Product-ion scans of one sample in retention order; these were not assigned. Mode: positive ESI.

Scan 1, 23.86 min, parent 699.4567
125.0873; 38
161.1390; 35
175.0760; 38
371.2141; 100

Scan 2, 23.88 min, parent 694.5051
95.0842; 5
213.1194; 4
233.1183; 28
249.1124; 5
250.1191; 5
267.1264; 4
285.1862; 12
295.1734; 5
303.1988; 6
304.2061; 4
313.1870; 13
314.1836; 6
331.1906; 38
332.1985; 7
333.1977; 5
349.1984; 100
350.1984; 29
368.7105; 4
491.4188; 5

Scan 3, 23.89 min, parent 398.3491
62.0586; 21
85.0991; 6
87.0438; 11
104.0694; 12
147.1096; 5
160.1199; 5
225.0740; 6
243.2980; 5
338.3391; 100
339.3432; 22
340.3839; 8
356.3565; 10
356.3925; 16

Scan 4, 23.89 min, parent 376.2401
209.1306; 21
292.2295; 47
293.1787; 43
302.1808; 100

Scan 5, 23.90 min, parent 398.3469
62.0592; 9
87.0450; 14
95.0834; 6
104.0693; 7
119.0803; 5
338.3404; 100
339.3451; 35
340.3498; 5
356.3562; 10

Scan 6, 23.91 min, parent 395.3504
69.0724; 9
71.0854; 5
81.0672; 6
85.0966; 6
87.0446; 7
95.0838; 7
104.0678; 15
133.0969; 9
147.1154; 12
159.1134; 7
161.1610; 6
163.1463; 5
241.2240; 5
338.3387; 100
339.3224; 6
339.3646; 6
356.3629; 8
356.4220; 6
376.2564; 71
377.2648; 68
378.2651; 9

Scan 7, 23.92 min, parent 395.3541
62.0596; 12
81.0695; 7
95.0834; 6
104.0697; 12
109.0989; 6
111.1160; 7
145.0988; 9
147.1164; 6
159.1154; 15
161.1312; 5
203.1800; 4
338.3398; 100
356.3539; 12
376.2601; 44
377.2624; 35
378.2635; 5
395.3560; 7

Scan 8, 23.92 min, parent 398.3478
87.0429; 9
104.0709; 5
338.3404; 100
339.3425; 22
356.3489; 5

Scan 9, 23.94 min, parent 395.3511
62.0598; 4
95.0838; 4
104.0708; 14
145.1036; 8
147.1159; 4
159.1111; 4
161.1286; 4
338.3426; 100
356.3499; 7
376.2573; 36
377.2645; 33
378.2790; 5

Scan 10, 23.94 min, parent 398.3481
62.0587; 5
87.0435; 8
104.0710; 10
338.3398; 100
339.3416; 29
356.3498; 7

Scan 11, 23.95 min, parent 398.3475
62.0593; 6
86.0586; 5
87.0451; 6
104.0697; 14
338.3416; 100
339.3427; 30
356.3486; 5

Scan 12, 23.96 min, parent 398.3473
87.0445; 4
104.0695; 11
338.3401; 100
339.3445; 27
356.3523; 6

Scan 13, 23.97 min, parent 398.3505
62.0597; 9
87.0442; 9
104.0709; 8
338.3401; 100
339.3456; 23
356.3561; 9

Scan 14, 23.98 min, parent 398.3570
87.0448; 6
104.0705; 13
338.3391; 100
339.3421; 25
356.3470; 9

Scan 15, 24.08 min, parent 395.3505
71.0885; 5
81.0731; 7
83.0866; 7
85.1011; 6
95.0787; 7
119.0819; 5
133.1056; 6
135.1162; 5
145.0977; 15
157.1108; 6
159.1149; 13
161.1333; 6
199.1575; 6
215.1765; 7
293.1865; 7
338.3419; 6
376.2594; 100
377.2650; 64
378.2424; 7
378.2982; 6

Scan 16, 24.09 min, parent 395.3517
67.0560; 7
71.0834; 7
79.0534; 7
81.0664; 7
85.1017; 9
95.0830; 6
97.1012; 6
105.0712; 8
131.0790; 6
133.0969; 7
145.1006; 16
159.1145; 14
161.1255; 7
170.1947; 6
173.1250; 8
338.3464; 14
376.2580; 100
377.2600; 86
378.2653; 15

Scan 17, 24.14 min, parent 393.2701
376.2604; 100
377.2621; 27
378.2649; 4

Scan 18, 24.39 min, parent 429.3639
81.0683; 6
95.0902; 10
135.1380; 5
137.1365; 5
147.1159; 6
155.1021; 6
169.0831; 5
175.1102; 8
177.1233; 5
205.1402; 5
259.2539; 5
295.2318; 6
393.3582; 5
411.3743; 14
429.3679; 100

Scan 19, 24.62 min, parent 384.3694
62.0600; 100
69.0684; 7
71.0888; 8
81.0693; 14
85.0992; 21
95.0845; 14
97.1059; 9
99.1149; 5
109.1014; 7
111.1227; 9
123.1157; 5
145.0806; 7
224.2422; 5
290.2753; 5
366.3635; 11
367.3552; 25

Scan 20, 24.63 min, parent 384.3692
62.0599; 100
69.0698; 7
71.0848; 12
81.0698; 12
83.0862; 5
85.1013; 21
95.0867; 13
97.0996; 6
99.1161; 4
109.0976; 5
111.1165; 5
123.1173; 5
366.3714; 16
367.3683; 23
368.3652; 6

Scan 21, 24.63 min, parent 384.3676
57.0707; 4
62.0603; 100
63.0645; 7
67.0516; 6
71.0843; 14
81.0693; 16
83.0803; 5
85.0998; 19
95.0853; 22
97.1022; 11
109.0999; 15
123.1153; 9
241.0321; 5
366.3799; 18
367.3608; 18
368.3785; 12

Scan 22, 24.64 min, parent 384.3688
62.0600; 100
63.0624; 9
67.0547; 5
69.0695; 4
71.0849; 19
81.0715; 7
83.0857; 10
85.1008; 16
95.0857; 15
97.1040; 5
99.1179; 6
109.0996; 7
111.1113; 5
366.3704; 19
367.3573; 26
368.3734; 5

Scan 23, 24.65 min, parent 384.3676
62.0604; 100
69.0696; 6
71.0848; 27
81.0688; 8
83.0863; 10
85.1010; 23
95.0895; 9
97.1012; 8
99.1183; 7
109.1016; 9
123.1208; 6
366.3777; 16
367.3618; 25
368.3488; 8

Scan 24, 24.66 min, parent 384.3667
62.0601; 100
69.0668; 9
71.0852; 15
81.0683; 7
83.0833; 7
85.1025; 14
95.0888; 8
97.1005; 7
99.1154; 6
109.1000; 4
123.1148; 11
366.3630; 17
367.3528; 20
368.3632; 6

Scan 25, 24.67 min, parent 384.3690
62.0603; 100
63.0621; 5
71.0853; 15
81.0701; 9
83.0841; 7
85.1002; 12
95.0858; 12
97.1005; 6
99.1179; 7
109.1014; 6
123.1151; 5
137.1297; 6
366.3729; 19
367.3645; 23
368.3698; 8

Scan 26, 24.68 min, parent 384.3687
62.0604; 100
63.0622; 5
67.0533; 5
69.0683; 4
71.0841; 25
81.0673; 7
83.0857; 6
85.1010; 19
95.0875; 19
97.1004; 10
99.1142; 4
109.0992; 12
111.1159; 5
123.1166; 4
137.1354; 5
366.3724; 20
366.4452; 5
367.3588; 27
368.3616; 7

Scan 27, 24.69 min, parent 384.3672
62.0605; 100
63.0624; 4
67.0543; 9
69.0679; 12
71.0851; 22
81.0693; 20
83.0852; 9
85.1014; 17
86.1152; 5
95.0847; 30
97.0968; 4
109.1010; 9
111.1159; 4
123.1172; 4
141.1567; 4
366.3727; 24
367.3623; 29
368.3612; 7

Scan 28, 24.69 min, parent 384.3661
62.0596; 100
69.0706; 7
71.0849; 21
81.0686; 7
83.0835; 9
85.1008; 16
95.0837; 16
97.1018; 8
99.1178; 6
109.1012; 7
123.1204; 5
366.3637; 14
366.4070; 10
367.3620; 26
368.3612; 7

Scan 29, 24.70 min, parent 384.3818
62.0594; 100
69.0687; 5
71.0839; 26
81.0688; 6
83.0872; 7
85.1022; 17
95.0858; 10
97.1022; 10
99.1176; 7
109.1024; 10
111.1154; 6
127.1593; 7
323.3237; 5
366.3712; 5
367.3688; 26
384.3875; 6

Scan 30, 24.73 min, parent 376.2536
292.2081; 13
293.1884; 8
302.1828; 19
376.2581; 100

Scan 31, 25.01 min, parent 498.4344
84.0863; 8
93.0695; 28
95.0854; 12
97.0619; 12
107.0850; 60
108.0910; 12
109.1001; 8
135.1164; 100
136.1194; 13
153.1261; 27
293.2844; 9
376.2557; 5
376.3094; 6

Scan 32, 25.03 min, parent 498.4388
79.0536; 6
91.0532; 6
93.0702; 62
95.0833; 24
107.0860; 53
109.0995; 14
135.1167; 100
136.1235; 7
149.1302; 6
153.1268; 37
154.1338; 11
159.1140; 6
293.2719; 7
376.2555; 5

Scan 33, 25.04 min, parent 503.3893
175.1032; 25
351.2822; 100
352.2913; 33

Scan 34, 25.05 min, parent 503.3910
130.1498; 16
351.2830; 100
352.2876; 30
447.1240; 22

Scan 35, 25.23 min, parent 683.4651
355.1885; 100
497.4450; 52
681.4277; 51

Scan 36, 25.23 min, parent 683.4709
125.1216; 62
214.1411; 67
355.1793; 100
468.5228; 57
632.5199; 47

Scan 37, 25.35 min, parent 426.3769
62.0611; 9
86.0598; 5
87.0439; 8
104.0673; 10
137.0539; 6
366.3708; 100
367.3771; 35
368.4199; 6
384.3829; 7

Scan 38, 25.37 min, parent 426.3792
86.0614; 8
87.0449; 12
104.0680; 6
366.3733; 100
367.3736; 32
368.3698; 6
384.4010; 14
385.3843; 7

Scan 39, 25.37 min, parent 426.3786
62.0633; 7
87.0403; 4
104.0697; 13
366.3742; 100
367.3779; 22
384.3830; 9
385.3864; 4

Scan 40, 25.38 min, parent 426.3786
62.0608; 5
81.0689; 5
87.0508; 6
104.0702; 12
366.3724; 100
367.3738; 31
384.3769; 4
384.4377; 5
385.3898; 6

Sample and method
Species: Eremophila exilifolia
Mass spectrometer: micrOTOF-Q II
Preparation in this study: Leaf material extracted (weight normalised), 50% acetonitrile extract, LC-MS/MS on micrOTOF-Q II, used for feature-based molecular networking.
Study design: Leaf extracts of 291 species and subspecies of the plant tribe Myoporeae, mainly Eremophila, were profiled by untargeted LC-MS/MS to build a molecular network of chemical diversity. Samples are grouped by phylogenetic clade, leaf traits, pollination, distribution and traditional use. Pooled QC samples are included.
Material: leaf extract
Phylogenetic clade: h
Setting: eremean
Data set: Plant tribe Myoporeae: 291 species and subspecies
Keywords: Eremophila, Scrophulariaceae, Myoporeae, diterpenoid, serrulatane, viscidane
